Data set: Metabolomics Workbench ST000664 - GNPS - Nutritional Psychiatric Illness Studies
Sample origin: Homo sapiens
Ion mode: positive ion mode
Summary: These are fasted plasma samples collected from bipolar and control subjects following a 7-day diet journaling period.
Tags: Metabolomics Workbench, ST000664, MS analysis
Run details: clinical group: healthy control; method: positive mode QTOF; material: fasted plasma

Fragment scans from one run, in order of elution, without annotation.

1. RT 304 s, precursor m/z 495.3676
(419.3497 1000);
(413.2673 38);
(391.3639 31);
(374.9276 54);
(363.3280 60);
(349.2628 37);
(294.8835 27);
(169.0507 89);
(153.0554 229);
(125.0597 135)

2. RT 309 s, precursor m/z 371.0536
(371.0549 1000);
(329.0112 374);
(311.0096 61);
(310.9941 41);
(268.2668 113);
(232.9931 123);
(195.0350 366);
(134.9759 80);
(116.9685 193);
(59.0628 334)

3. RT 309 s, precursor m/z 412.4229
(412.4274 1000);
(395.3116 210);
(377.3669 273);
(367.3698 665);
(352.0320 660);
(311.0159 465);
(293.0118 942);
(232.9818 763);
(100.1151 229);
(59.0635 892)

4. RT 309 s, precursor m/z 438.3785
(421.3647 697);
(421.3405 44);
(239.1483 1000);
(151.1000 53);
(133.0842 268);
(125.0975 24);
(109.1014 67);
(89.0617 142);
(59.0634 97)

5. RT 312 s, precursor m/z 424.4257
(424.4265 1000);
(407.3428 24);
(366.3771 33);
(284.2942 38);
(239.1444 58);
(149.0217 20);
(133.0858 22);
(59.0629 898)

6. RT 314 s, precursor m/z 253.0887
(253.0895 112);
(195.0366 1000);
(152.9884 24);
(134.9785 62);
(116.9686 721);
(114.9526 28);
(88.9371 26);
(59.0631 496)

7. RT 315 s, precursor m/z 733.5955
(733.5945 118);
(675.5403 1000);
(184.0735 287)

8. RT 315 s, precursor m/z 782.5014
(782.4984 571);
(780.0352 48);
(764.5490 36);
(723.4944 23);
(720.4897 200);
(697.5267 1000);
(638.4462 284);
(617.3960 64);
(514.4561 161);
(184.0740 316)

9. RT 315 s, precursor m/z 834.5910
(834.5884 870);
(816.5744 1000);
(774.5061 85);
(510.4847 151);
(492.4755 788);
(474.4633 117);
(462.4673 44);
(264.2686 68);
(254.2497 28);
(236.2372 158)

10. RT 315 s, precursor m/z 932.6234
(932.6179 1000);
(915.5972 755);
(897.5791 327);
(859.5315 293);
(841.5349 82);
(841.4875 64);
(803.4789 178);
(785.4601 107);
(637.4122 77);
(259.1695 933)

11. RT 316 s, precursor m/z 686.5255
(686.5255 252);
(676.5530 37);
(675.5403 1000);
(638.4517 535);
(514.4595 239);
(492.4877 34);
(184.0717 364)

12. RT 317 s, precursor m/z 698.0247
(698.0261 66);
(639.4555 270);
(638.4482 1000);
(515.4634 143);
(514.4568 793);
(492.4722 25);
(474.4609 32);
(146.9839 33)

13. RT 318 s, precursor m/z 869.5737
(869.5712 176);
(675.5392 1000);
(184.0735 202)

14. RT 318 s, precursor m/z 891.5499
(891.5523 180);
(697.5225 1000);
(638.4490 223);
(514.4603 26)

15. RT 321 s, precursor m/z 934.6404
(934.6379 1000);
(805.4860 85);
(749.4232 265);
(731.4136 108);
(693.3609 171);
(675.3511 74);
(637.2978 125);
(581.2372 78);
(527.2999 146);
(471.2371 84)

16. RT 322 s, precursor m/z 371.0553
(371.0540 1000);
(361.7539 135);
(329.0114 164);
(310.9977 84);
(268.2626 105);
(250.9942 86);
(195.0358 752);
(162.9478 112);
(116.9682 257);
(59.0623 113)

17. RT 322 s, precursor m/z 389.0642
(389.0617 44);
(371.0538 175);
(195.0358 1000);
(152.9902 22);
(134.9781 40);
(116.9681 281)

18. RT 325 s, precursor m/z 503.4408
(461.4114 67);
(445.4063 65);
(445.3721 327);
(443.4040 65);
(429.3777 653);
(428.3654 64);
(309.1312 191);
(195.0329 202);
(97.1095 92);
(59.0628 1000)

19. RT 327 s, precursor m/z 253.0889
(253.0889 115);
(195.0362 1000);
(152.9891 21);
(134.9799 50);
(116.9687 664);
(114.9527 27);
(59.0633 405)

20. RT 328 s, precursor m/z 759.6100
(701.5565 1000);
(683.5573 41);
(371.0527 21);
(185.0767 40);
(184.0727 493)

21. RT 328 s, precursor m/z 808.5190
(808.5203 1000);
(790.5423 40);
(749.5069 25);
(746.5055 44);
(723.5362 774);
(664.4636 256);
(663.4643 34);
(643.4330 31);
(540.4753 132);
(184.0739 107)

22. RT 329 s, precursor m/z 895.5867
(895.5970 145);
(723.5340 20);
(701.5530 1000);
(184.0734 170)

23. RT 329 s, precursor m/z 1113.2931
(1113.2841 673);
(1051.3923 224);
(725.5400 69);
(724.5652 172);
(724.5359 227);
(724.5217 158);
(723.5361 1000);
(697.5247 61);
(664.4551 138);
(541.4683 119)

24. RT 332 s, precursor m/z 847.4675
(847.4657 1000);
(816.4987 40);
(788.4650 30);
(787.5092 60);
(724.5150 18);
(723.5347 84);
(401.1869 91);
(195.0360 757);
(184.0749 32);
(116.9674 49)

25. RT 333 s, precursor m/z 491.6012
(491.6000 1000);
(435.2369 217);
(433.2664 217);
(430.3697 216);
(195.0435 557);
(166.0949 89);
(165.0975 134);
(59.0629 755)

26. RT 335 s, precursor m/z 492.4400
(492.4389 1000);
(475.2971 274);
(447.3503 40);
(429.3738 755);
(419.2344 81);
(363.1727 218);
(307.1932 37);
(251.0452 59);
(165.0887 63);
(141.1627 33)

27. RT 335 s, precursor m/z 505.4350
(505.4371 561);
(447.3824 62);
(59.0629 1000)

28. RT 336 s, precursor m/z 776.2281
(776.2353 1000);
(741.1873 180);
(503.1109 105);
(445.1185 219);
(429.0868 232);
(371.1011 367);
(355.0675 393);
(341.0167 172);
(281.0515 164);
(184.0730 301)

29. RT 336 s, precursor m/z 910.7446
(910.7466 131);
(893.7589 106);
(866.5421 49);
(464.3997 72);
(464.3692 58);
(447.3457 596);
(429.3723 1000);
(313.2711 124);
(289.1821 44);
(141.1633 33)

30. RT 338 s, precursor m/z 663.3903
(663.3915 909);
(469.3679 307);
(469.3312 812);
(469.2985 62);
(217.0177 1000)

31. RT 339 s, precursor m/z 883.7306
(883.7289 169);
(689.5577 1000);
(469.3639 555);
(437.3590 166);
(184.0727 171)

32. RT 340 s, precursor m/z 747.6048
(747.5997 861);
(729.5900 34);
(689.5562 1000);
(184.0738 553)

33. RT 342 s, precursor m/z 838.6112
(838.6143 218);
(820.6199 23);
(780.5467 1000);
(578.5197 44);
(184.0735 138)

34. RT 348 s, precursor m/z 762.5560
(762.5605 1000);
(760.1110 8);
(704.5804 11);
(704.5302 5);
(621.4856 171);
(577.5151 35);
(185.0745 5);
(184.0735 182)

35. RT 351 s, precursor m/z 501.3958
(483.3836 1000);
(427.3538 142);
(409.3557 86);
(397.0290 81);
(396.9761 75);
(341.3036 593);
(217.1339 21);
(199.1159 27);
(195.0327 50);
(117.0366 157)

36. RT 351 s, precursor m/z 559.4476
(559.4421 1000);
(524.4344 134);
(476.0201 96);
(369.3559 85);
(195.0316 20);
(184.0698 20);
(59.0628 779)

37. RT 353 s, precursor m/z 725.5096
(666.4780 1000);
(542.4897 598);
(502.5045 22);
(146.9813 24)

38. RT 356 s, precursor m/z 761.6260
(761.6232 120);
(703.5729 1000);
(184.0738 292)

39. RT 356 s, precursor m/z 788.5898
(786.0489 24);
(770.6219 90);
(730.5378 893);
(728.5928 30);
(728.5535 34);
(647.4984 159);
(603.5312 329);
(594.4849 62);
(184.0735 1000)

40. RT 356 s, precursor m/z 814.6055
(814.6017 169);
(756.5522 1000);
(629.5384 33);
(184.0736 127)

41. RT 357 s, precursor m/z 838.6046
(838.6058 146);
(780.5513 1000);
(184.0738 124)

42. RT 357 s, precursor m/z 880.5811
(880.5752 665);
(863.6423 124);
(863.6135 237);
(863.5447 70);
(845.6368 89);
(845.6115 145);
(781.5531 85);
(603.5328 1000);
(521.5091 175);
(184.0759 79)

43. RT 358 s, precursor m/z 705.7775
(703.3164 22);
(687.5699 58);
(186.0786 193);
(185.0775 424);
(184.0744 1000);
(125.0008 34)

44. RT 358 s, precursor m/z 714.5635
(714.5627 171);
(704.5719 35);
(703.5731 1000);
(666.4815 369);
(573.4807 47);
(542.4922 157);
(184.0746 359)

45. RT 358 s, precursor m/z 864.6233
(864.6223 184);
(846.6159 26);
(806.5685 1000);
(184.0742 112)

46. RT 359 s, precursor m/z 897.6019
(897.6024 189);
(703.5731 1000);
(184.0741 189)

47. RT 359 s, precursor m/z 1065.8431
(1065.8334 216);
(726.5589 44);
(725.5546 711);
(703.5709 1000);
(685.5697 21);
(666.4842 153);
(542.5078 51);
(184.0740 154)

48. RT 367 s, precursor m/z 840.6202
(840.6171 182);
(782.5660 1000);
(184.0737 122)

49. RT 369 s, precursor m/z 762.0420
(762.0421 1000);
(759.6044 24);
(704.5742 84);
(703.5730 675);
(621.4903 29);
(599.5112 38);
(520.5034 40);
(502.3284 71);
(478.3348 24);
(184.0726 353)

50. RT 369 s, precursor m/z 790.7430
(782.5693 50);
(781.5529 27);
(732.5496 94);
(731.4618 64);
(649.5195 125);
(607.4641 65);
(404.3881 331);
(386.3769 21);
(369.3506 1000);
(184.0730 156)

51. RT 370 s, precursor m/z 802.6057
(744.5518 1000);
(743.4620 317);
(619.4674 294);
(597.4884 24);
(184.0737 155)

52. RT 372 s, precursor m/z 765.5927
(763.1104 36);
(707.5421 826);
(706.5455 147);
(624.5046 1000);
(623.5040 55);
(580.5375 988);
(579.5344 101);
(340.2908 36);
(185.0762 108);
(184.0745 770)

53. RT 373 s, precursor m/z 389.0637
(389.0662 75);
(371.0544 200);
(195.0364 1000);
(152.9910 28);
(134.9783 31);
(116.9689 257)

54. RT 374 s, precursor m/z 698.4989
(698.4998 362);
(681.4698 1000);
(561.3745 26);
(547.3979 57);
(413.3251 36);
(119.0863 233)

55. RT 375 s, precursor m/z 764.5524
(764.5519 1000);
(623.4953 61);
(579.5327 798);
(340.2839 16);
(184.0736 199)

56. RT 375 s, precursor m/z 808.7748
(806.5635 20);
(805.9780 134);
(186.0786 250);
(185.0769 502);
(184.0739 1000);
(125.0006 69);
(86.0983 30)

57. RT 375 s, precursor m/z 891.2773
(891.2819 1000);
(833.5833 758);
(833.5453 129);
(832.6157 161);
(832.5818 360);
(832.5635 289);
(829.5907 96);
(808.5693 63);
(184.0736 179);
(59.0633 114)

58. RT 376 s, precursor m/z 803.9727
(784.5727 260);
(783.5685 1000);
(782.5667 934);
(745.5552 102);
(185.0748 83);
(184.0725 847)

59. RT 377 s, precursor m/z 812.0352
(807.5579 96);
(806.5817 202);
(806.5627 120);
(800.5728 104);
(794.5651 110);
(782.5527 123);
(627.5302 547);
(186.0774 253);
(185.0761 342);
(184.0726 1000)

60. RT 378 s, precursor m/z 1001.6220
(807.5700 1000);
(806.5631 152);
(184.0727 76)

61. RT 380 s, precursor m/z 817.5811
(759.5697 1000);
(758.5670 78);
(184.0733 153)

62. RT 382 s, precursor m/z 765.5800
(758.5633 29);
(624.5055 1000);
(623.4974 66);
(580.5329 166);
(579.5317 46);
(184.0730 54)

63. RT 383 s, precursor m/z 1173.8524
(808.5844 68);
(807.5749 284);
(806.5695 618);
(783.5692 554);
(782.5654 1000);
(781.5417 143);
(780.5485 86);
(759.5710 331);
(758.5677 665);
(184.0726 188)

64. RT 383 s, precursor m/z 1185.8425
(1185.8395 364);
(830.5609 251);
(807.5718 437);
(806.5649 1000);
(783.5779 403);
(782.5634 848);
(781.5497 360);
(759.5697 356);
(758.5645 712);
(184.0731 241)

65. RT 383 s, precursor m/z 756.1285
(735.5722 95);
(733.5383 21);
(496.3196 26);
(185.0788 35);
(184.0727 1000)

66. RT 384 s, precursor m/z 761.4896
(759.1301 49);
(187.0802 43);
(186.0777 333);
(185.0762 454);
(184.0733 1000);
(125.0000 31)

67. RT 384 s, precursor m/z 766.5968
(758.5658 1000);
(625.5074 70);
(184.0733 305)

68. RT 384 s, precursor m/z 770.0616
(770.0573 123);
(759.5679 771);
(758.5649 1000);
(722.4749 115);
(721.4800 170);
(598.4878 73);
(597.4836 131);
(581.5342 71);
(580.5363 278);
(184.0730 398)

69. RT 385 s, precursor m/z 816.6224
(816.6182 149);
(758.5660 1000);
(184.0736 144)

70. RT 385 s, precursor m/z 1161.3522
(1161.3357 169);
(806.5634 336);
(805.5486 82);
(783.5702 80);
(782.5634 628);
(781.5515 154);
(780.5486 163);
(759.5664 143);
(758.5637 1000);
(184.0725 102)

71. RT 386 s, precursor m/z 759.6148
(757.1357 206);
(576.5043 32);
(497.3425 54);
(496.3398 29);
(185.0756 386);
(184.9630 62);
(184.8505 45);
(184.0732 1000);
(125.0007 108);
(86.0979 46)

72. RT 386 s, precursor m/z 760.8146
(758.1331 123);
(497.3418 23);
(186.0779 316);
(185.0760 570);
(184.0731 1000);
(125.0004 69);
(86.0979 32)

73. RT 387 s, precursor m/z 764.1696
(623.5003 1000);
(579.5333 487);
(185.0747 23);
(184.0732 67)

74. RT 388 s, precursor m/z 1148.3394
(1148.3314 282);
(781.5478 44);
(780.5450 1000);
(759.5674 67);
(758.5641 912);
(721.4695 95);
(597.4808 41);
(184.0740 77)

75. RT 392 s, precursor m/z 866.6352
(866.6361 166);
(808.5840 1000);
(184.0738 103)

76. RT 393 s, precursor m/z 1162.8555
(1162.8478 89);
(809.5807 153);
(808.5855 287);
(785.5852 219);
(784.5811 580);
(783.5685 178);
(782.5673 314);
(759.5694 532);
(758.5692 1000);
(184.0733 145)

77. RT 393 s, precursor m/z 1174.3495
(1174.3488 523);
(808.5844 328);
(806.5652 987);
(784.5837 1000);
(782.5616 430);
(780.5500 491);
(759.5793 244);
(758.5678 807);
(746.5666 129);
(184.0735 193)

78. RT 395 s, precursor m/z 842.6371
(842.6344 149);
(784.5831 1000);
(184.0738 121)

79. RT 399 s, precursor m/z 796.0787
(796.0671 83);
(790.5827 30);
(785.5839 419);
(784.5822 595);
(766.5733 166);
(748.5029 75);
(747.4933 92);
(624.5004 44);
(623.5007 77);
(184.0734 1000)

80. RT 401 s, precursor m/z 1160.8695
(1160.8584 847);
(806.5615 455);
(785.5850 107);
(784.5773 617);
(758.5692 271);
(754.5886 163);
(753.5850 738);
(732.6092 169);
(731.6041 1000);
(184.0721 164)

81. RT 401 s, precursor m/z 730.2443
(713.4950 79);
(589.5151 1000);
(185.0764 66);
(184.0740 860)

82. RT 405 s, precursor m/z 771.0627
(771.0577 158);
(766.5788 207);
(758.5715 92);
(757.5501 93);
(756.5363 75);
(735.5701 90);
(734.5637 86);
(186.0765 91);
(185.0763 187);
(184.0734 1000)

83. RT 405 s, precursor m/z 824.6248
(766.5712 1000);
(184.0727 205)

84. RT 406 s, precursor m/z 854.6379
(854.6311 248);
(796.5814 1000);
(184.0724 101)

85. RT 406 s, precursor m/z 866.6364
(866.6327 207);
(808.5819 1000);
(184.0726 105)

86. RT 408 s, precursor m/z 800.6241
(773.5830 26);
(772.5819 30);
(742.5723 1000);
(184.0735 251)

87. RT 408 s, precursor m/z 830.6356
(830.6345 208);
(772.5822 1000);
(771.4928 40);
(647.4987 39);
(184.0735 133)

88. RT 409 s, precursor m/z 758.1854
(185.0755 48);
(184.0733 1000);
(124.9995 29)

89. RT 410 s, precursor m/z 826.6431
(826.6339 197);
(768.5858 1000);
(184.0730 148)

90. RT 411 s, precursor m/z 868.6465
(868.6458 174);
(810.5956 1000);
(184.0730 111)

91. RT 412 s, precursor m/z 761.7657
(759.1429 197);
(578.5204 28);
(497.3417 41);
(496.3371 32);
(185.0760 390);
(184.9633 67);
(184.8503 28);
(184.0733 1000);
(125.0005 98);
(86.0982 41)

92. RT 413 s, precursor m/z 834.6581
(831.9196 234);
(651.5313 28);
(550.3287 33);
(524.3702 69);
(506.3598 26);
(185.1688 22);
(184.9634 56);
(184.0734 1000);
(125.0006 90);
(86.0982 40)

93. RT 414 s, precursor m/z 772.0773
(772.0750 94);
(766.5722 30);
(761.5839 394);
(760.5817 502);
(724.4897 54);
(723.4910 80);
(600.5052 35);
(599.5034 54);
(185.0761 80);
(184.0738 1000)

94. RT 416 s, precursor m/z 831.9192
(812.6041 137);
(811.6030 1000);
(810.5983 940);
(773.5875 298);
(773.5147 22);
(772.5785 34);
(649.5096 29);
(185.0768 64);
(184.0735 594)

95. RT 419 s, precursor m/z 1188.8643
(1188.8624 467);
(895.5620 258);
(811.6025 354);
(810.5941 809);
(787.6046 639);
(786.5958 1000);
(771.6087 336);
(770.6071 620);
(760.5840 596);
(184.0725 304)

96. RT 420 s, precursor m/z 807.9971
(788.6044 301);
(787.6000 1000);
(786.5983 805);
(749.5073 31);
(185.0757 61);
(184.0735 578)

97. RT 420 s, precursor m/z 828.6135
(828.6090 1000);
(825.9365 10);
(812.6254 8);
(810.5931 5);
(787.5895 5);
(770.6024 110);
(769.4904 10);
(184.0728 167)

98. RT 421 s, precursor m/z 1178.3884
(1178.3839 168);
(810.5974 702);
(809.5805 145);
(808.5817 161);
(787.6013 191);
(786.5967 1000);
(783.5692 86);
(782.5652 89);
(760.5828 624);
(184.0737 133)

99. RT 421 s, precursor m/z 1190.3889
(1190.3824 385);
(811.5994 59);
(810.5970 240);
(809.5809 133);
(808.5790 1000);
(787.6049 147);
(786.5986 902);
(760.5848 158);
(749.5115 60);
(184.0733 91)

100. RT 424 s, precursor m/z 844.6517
(844.6490 156);
(786.5970 1000);
(184.0735 122)

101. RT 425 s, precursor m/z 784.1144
(782.5690 34);
(762.5951 35);
(761.5886 35);
(760.5779 31);
(758.5651 24);
(185.0780 53);
(184.0734 1000);
(125.0003 22)

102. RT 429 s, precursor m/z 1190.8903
(1190.8832 422);
(1117.6941 85);
(810.5978 142);
(809.5784 479);
(808.5772 824);
(787.5992 420);
(786.5954 1000);
(774.6006 96);
(259.1689 92);
(184.0735 83)

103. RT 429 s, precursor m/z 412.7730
(412.7781 328);
(341.2345 32);
(337.2070 162);
(323.2239 107);
(319.1951 1000);
(293.0054 47);
(232.9832 39);
(163.0183 29);
(124.9998 30);
(86.0982 23)

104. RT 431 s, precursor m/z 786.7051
(784.0775 268);
(603.5322 39);
(524.3701 93);
(185.1694 41);
(185.0694 60);
(184.9638 68);
(184.8509 51);
(184.0739 1000);
(125.0013 101);
(86.0987 46)

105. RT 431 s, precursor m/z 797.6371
(797.6385 1000);
(795.0786 7);
(787.6063 7);
(786.5994 101);
(779.6420 10);
(749.5053 15);
(625.5111 10);
(185.0772 15);
(184.0743 325)

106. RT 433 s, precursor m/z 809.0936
(809.0827 67);
(788.6030 459);
(787.6003 1000);
(786.5933 716);
(750.5088 235);
(749.5046 423);
(626.5170 169);
(625.5134 361);
(603.5323 89);
(184.0728 837)

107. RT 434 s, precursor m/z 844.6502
(844.6474 177);
(786.5966 1000);
(184.0737 112)

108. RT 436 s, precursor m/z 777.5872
(759.5513 64);
(636.5416 487);
(509.2838 57);
(508.2801 51);
(393.2957 382);
(392.2922 482);
(386.2775 1000);
(385.2742 862);
(307.3000 37);
(184.0733 46)

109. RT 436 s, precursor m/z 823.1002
(823.0889 198);
(815.6247 251);
(814.6205 350);
(813.6165 498);
(812.6170 386);
(811.5986 120);
(810.6009 123);
(809.5867 96);
(185.0781 87);
(184.0733 1000)

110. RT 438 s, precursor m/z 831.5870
(831.5906 1000);
(786.6471 31);
(786.5939 37);
(773.6125 292);
(773.5678 53);
(772.5692 33);
(689.4509 37);
(528.3460 41);
(506.3536 47);
(184.0738 128)

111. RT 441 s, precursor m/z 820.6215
(820.6172 1000);
(817.9854 8);
(762.5972 362);
(184.0737 229)

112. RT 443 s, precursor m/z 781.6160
(781.6145 1000);
(722.5417 223);
(640.5676 25);
(598.5500 127);
(389.2946 6);
(388.2919 7);
(184.0727 12)

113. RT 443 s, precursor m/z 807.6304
(807.6261 1000);
(749.6074 10);
(748.5580 192);
(720.5543 7);
(624.5652 124);
(579.5281 8);
(185.0750 11);
(184.0724 71)

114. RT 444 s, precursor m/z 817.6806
(817.6766 558);
(759.6324 1000);
(465.3461 22);
(184.0725 335)

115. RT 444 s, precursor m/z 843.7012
(843.6984 152);
(785.6491 1000);
(785.5797 32);
(184.0723 191)

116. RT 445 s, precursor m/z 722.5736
(581.5383 1000);
(580.5358 161);
(579.5326 128)

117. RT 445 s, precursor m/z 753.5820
(735.5496 84);
(612.5399 683);
(611.5397 58);
(485.2850 97);
(484.2804 85);
(393.2942 564);
(392.2912 569);
(362.2773 1000);
(361.2727 922);
(294.3138 56)

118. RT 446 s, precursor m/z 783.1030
(765.6490 92);
(764.6407 138);
(764.6148 94);
(763.5806 72);
(762.5891 379);
(723.5464 158);
(723.5004 86);
(599.4872 74);
(185.0754 85);
(184.0735 1000)
